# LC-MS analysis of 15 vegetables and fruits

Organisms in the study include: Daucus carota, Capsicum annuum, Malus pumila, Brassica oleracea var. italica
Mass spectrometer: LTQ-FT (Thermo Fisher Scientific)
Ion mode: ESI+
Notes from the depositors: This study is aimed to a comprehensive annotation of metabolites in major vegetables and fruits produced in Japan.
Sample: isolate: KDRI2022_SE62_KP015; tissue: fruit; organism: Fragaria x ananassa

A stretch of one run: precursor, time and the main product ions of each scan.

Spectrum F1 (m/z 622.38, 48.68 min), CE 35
m/z | 235.08 | 248.94 | 292.97 | 527.06 | 568.66 | 569.30
Intensity | 41 | 52 | 47 | 49 | 151 | 1000

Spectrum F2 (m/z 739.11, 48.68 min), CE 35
m/z | 232.96 | 246.91 | 260.98 | 278.99 | 305.01 | 398.41 | 399.17 | 417.19 | 559.10 | 703.01
Intensity | 593 | 1000 | 592 | 563 | 476 | 328 | 385 | 271 | 230 | 385

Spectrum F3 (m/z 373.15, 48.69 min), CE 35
m/z | 253.17 | 277.06 | 307.09 | 319.10 | 337.04 | 355.09
Intensity | 217 | 203 | 56 | 171 | 132 | 1000

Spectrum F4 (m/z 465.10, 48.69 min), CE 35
m/z | 303.06
Intensity | 1000

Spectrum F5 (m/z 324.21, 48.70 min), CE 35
m/z | 268.15
Intensity | 1000

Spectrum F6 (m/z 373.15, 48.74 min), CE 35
m/z | 253.14 | 277.09 | 307.05 | 319.07 | 337.07 | 355.03
Intensity | 257 | 220 | 88 | 177 | 134 | 1000

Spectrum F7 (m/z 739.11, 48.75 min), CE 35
m/z | 233.05 | 246.85 | 261.00 | 278.79 | 305.06 | 399.01 | 430.98 | 553.51 | 568.92 | 681.28
Intensity | 240 | 1000 | 824 | 527 | 193 | 587 | 251 | 204 | 256 | 235

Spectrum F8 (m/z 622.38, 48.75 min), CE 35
m/z | 569.22
Intensity | 1000

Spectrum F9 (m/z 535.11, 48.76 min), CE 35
m/z | 287.06
Intensity | 1000

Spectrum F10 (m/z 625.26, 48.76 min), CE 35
m/z | 445.20 | 463.30
Intensity | 56 | 1000

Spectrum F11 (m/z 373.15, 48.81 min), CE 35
m/z | 253.15 | 277.16 | 307.03 | 319.14 | 337.11 | 355.05
Intensity | 243 | 214 | 70 | 168 | 119 | 1000

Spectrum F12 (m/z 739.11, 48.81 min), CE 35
m/z | 232.99 | 246.80 | 261.00 | 278.94 | 305.32 | 399.05 | 568.21 | 569.12 | 721.32 | 729.65
Intensity | 309 | 755 | 909 | 1000 | 389 | 738 | 212 | 225 | 293 | 247

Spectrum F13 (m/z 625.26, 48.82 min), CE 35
m/z | 445.33 | 463.26
Intensity | 47 | 1000

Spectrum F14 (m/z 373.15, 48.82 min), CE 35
m/z | 253.05 | 254.16 | 278.14 | 307.94 | 320.15 | 338.08 | 356.04
Intensity | 44 | 178 | 174 | 80 | 172 | 146 | 1000

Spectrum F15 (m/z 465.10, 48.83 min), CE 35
m/z | 303.06
Intensity | 1000

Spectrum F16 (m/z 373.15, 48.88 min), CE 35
m/z | 253.09 | 254.15 | 278.22 | 307.99 | 320.08 | 338.12 | 356.05
Intensity | 52 | 176 | 175 | 76 | 123 | 128 | 1000

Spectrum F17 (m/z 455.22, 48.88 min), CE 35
m/z | 293.14
Intensity | 1000

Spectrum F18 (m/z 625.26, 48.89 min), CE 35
m/z | 445.37 | 463.25
Intensity | 48 | 1000

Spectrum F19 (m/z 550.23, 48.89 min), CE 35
m/z | 189.03 | 201.08 | 249.06 | 261.03 | 313.19 | 373.12 | 385.13 | 532.22
Intensity | 173 | 115 | 580 | 195 | 56 | 1000 | 72 | 63

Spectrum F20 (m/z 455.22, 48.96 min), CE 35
m/z | 293.16
Intensity | 1000

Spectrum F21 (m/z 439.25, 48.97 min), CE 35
m/z | 205.14 | 241.17 | 259.07 | 261.20 | 276.97 | 379.22 | 396.63 | 403.17 | 420.47 | 421.12
Intensity | 64 | 152 | 174 | 354 | 1000 | 61 | 427 | 74 | 119 | 445

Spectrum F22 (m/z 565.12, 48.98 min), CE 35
m/z | 317.09 | 547.18
Intensity | 1000 | 55

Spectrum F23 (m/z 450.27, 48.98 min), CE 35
m/z | 288.11 | 432.31
Intensity | 1000 | 42

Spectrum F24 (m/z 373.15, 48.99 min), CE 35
m/z | 253.19 | 254.18 | 277.21 | 278.17 | 308.20 | 320.19 | 338.05 | 356.12
Intensity | 71 | 174 | 41 | 132 | 69 | 188 | 184 | 1000

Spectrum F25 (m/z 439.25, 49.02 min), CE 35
m/z | 225.07 | 241.17 | 258.99 | 261.10 | 277.06 | 394.93 | 396.64 | 420.98 | 422.22 | 426.58
Intensity | 82 | 106 | 216 | 679 | 1000 | 67 | 154 | 537 | 116 | 85

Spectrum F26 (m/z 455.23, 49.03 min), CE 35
m/z | 293.17
Intensity | 1000

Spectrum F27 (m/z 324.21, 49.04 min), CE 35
m/z | 268.15
Intensity | 1000

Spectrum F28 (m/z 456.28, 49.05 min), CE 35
m/z | 293.18 | 294.17
Intensity | 458 | 1000

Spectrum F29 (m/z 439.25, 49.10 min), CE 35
m/z | 181.22 | 201.06 | 225.24 | 241.11 | 259.17 | 261.15 | 277.06 | 396.64 | 397.71 | 421.16
Intensity | 49 | 56 | 61 | 97 | 199 | 1000 | 519 | 174 | 83 | 343

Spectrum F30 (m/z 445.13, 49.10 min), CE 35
m/z | 197.09 | 221.04 | 239.13 | 263.12 | 305.20 | 363.12 | 371.95 | 373.40 | 409.19 | 427.13
Intensity | 49 | 139 | 401 | 182 | 121 | 63 | 44 | 49 | 127 | 1000

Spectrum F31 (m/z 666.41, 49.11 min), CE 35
m/z | 204.93 | 292.91 | 613.23
Intensity | 75 | 82 | 1000

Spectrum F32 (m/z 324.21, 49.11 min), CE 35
m/z | 268.15
Intensity | 1000

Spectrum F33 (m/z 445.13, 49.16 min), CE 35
m/z | 197.10 | 221.12 | 239.10 | 263.19 | 305.18 | 409.17 | 427.10
Intensity | 98 | 98 | 306 | 150 | 111 | 142 | 1000

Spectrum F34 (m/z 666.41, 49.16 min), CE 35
m/z | 293.04 | 570.98 | 613.21
Intensity | 44 | 52 | 1000

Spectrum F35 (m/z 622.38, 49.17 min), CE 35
m/z | 191.01 | 411.11 | 453.15 | 569.12
Intensity | 51 | 61 | 67 | 1000

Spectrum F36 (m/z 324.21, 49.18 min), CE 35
m/z | 268.14
Intensity | 1000

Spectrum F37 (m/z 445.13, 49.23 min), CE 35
m/z | 197.01 | 221.09 | 239.05 | 263.19 | 305.19 | 409.11 | 427.11
Intensity | 98 | 95 | 374 | 146 | 116 | 197 | 1000

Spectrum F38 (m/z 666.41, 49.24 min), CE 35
m/z | 235.12 | 613.14
Intensity | 43 | 1000

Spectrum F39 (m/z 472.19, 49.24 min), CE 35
m/z | 203.99
Intensity | 1000

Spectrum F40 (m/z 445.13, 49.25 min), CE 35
m/z | 197.19 | 197.99 | 222.01 | 239.08 | 240.08 | 264.14 | 306.14 | 409.97 | 427.60 | 428.22
Intensity | 80 | 146 | 90 | 152 | 279 | 136 | 119 | 303 | 117 | 1000

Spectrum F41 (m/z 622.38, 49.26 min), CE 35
m/z | 234.93 | 411.03 | 453.14 | 569.12 | 604.39
Intensity | 41 | 85 | 93 | 1000 | 49

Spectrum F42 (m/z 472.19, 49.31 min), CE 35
m/z | 204.02
Intensity | 1000

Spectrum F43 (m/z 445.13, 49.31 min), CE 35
m/z | 197.04 | 197.98 | 221.04 | 222.15 | 239.13 | 240.13 | 264.15 | 306.20 | 410.08 | 428.18
Intensity | 75 | 135 | 65 | 84 | 140 | 271 | 144 | 102 | 224 | 1000

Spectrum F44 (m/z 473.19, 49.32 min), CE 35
m/z | 204.03 | 205.05 | 225.08 | 311.19 | 455.28
Intensity | 1000 | 909 | 181 | 59 | 134

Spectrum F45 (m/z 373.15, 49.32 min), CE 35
m/z | 211.02 | 253.08 | 277.12 | 307.13 | 313.09 | 319.21 | 327.19 | 337.15 | 355.07
Intensity | 323 | 198 | 166 | 57 | 45 | 150 | 63 | 123 | 1000

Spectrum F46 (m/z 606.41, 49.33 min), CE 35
m/z | 455.15 | 469.13 | 513.09 | 531.30 | 588.46 | 589.32
Intensity | 64 | 51 | 162 | 49 | 83 | 1000

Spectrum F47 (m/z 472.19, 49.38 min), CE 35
m/z | 203.98
Intensity | 1000

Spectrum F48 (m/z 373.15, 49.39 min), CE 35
m/z | 211.06 | 253.12 | 277.13 | 307.15 | 319.20 | 337.15 | 355.09
Intensity | 493 | 170 | 158 | 51 | 171 | 103 | 1000

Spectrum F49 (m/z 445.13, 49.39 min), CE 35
m/z | 197.05 | 198.04 | 220.96 | 221.98 | 239.06 | 240.04 | 264.18 | 305.81 | 409.99 | 428.09
Intensity | 57 | 97 | 74 | 68 | 188 | 232 | 122 | 129 | 189 | 1000

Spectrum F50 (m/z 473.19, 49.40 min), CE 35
m/z | 204.03 | 205.01 | 225.16 | 233.73 | 311.22 | 455.19
Intensity | 1000 | 863 | 264 | 56 | 52 | 174

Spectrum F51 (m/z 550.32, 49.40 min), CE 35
m/z | 201.20 | 203.13 | 220.95 | 240.92 | 382.94 | 471.30 | 505.18 | 514.14 | 514.93 | 531.74
Intensity | 444 | 939 | 893 | 379 | 1000 | 341 | 450 | 576 | 787 | 818

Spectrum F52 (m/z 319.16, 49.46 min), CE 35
m/z | 301.17
Intensity | 1000

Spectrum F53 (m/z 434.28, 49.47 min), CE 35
m/z | 254.62 | 271.02 | 272.11 | 353.26 | 371.24 | 398.89 | 416.25 | 417.02
Intensity | 65 | 337 | 1000 | 45 | 64 | 44 | 163 | 194

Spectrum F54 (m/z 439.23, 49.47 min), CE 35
m/z | 259.17 | 261.26 | 277.16 | 369.20 | 370.32 | 421.21
Intensity | 48 | 54 | 101 | 1000 | 66 | 70

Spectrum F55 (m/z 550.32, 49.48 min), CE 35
m/z | 203.19 | 221.13 | 335.07 | 382.36 | 469.11 | 482.26 | 514.14 | 515.05 | 531.37 | 532.33
Intensity | 976 | 1000 | 380 | 435 | 337 | 359 | 435 | 657 | 554 | 616

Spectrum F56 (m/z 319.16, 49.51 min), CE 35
m/z | 301.15
Intensity | 1000

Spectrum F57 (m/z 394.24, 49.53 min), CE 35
m/z | 179.05 | 197.12 | 214.98 | 348.15 | 349.57 | 359.30 | 363.79 | 373.66 | 376.33 | 377.19
Intensity | 119 | 119 | 1000 | 63 | 56 | 61 | 69 | 62 | 549 | 202

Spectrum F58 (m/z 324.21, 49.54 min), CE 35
m/z | 268.12
Intensity | 1000

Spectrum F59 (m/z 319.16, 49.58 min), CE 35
m/z | 301.14
Intensity | 1000

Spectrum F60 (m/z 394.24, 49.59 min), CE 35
m/z | 179.12 | 197.08 | 214.82 | 348.93 | 350.50 | 376.48 | 377.16
Intensity | 101 | 139 | 1000 | 71 | 50 | 462 | 121
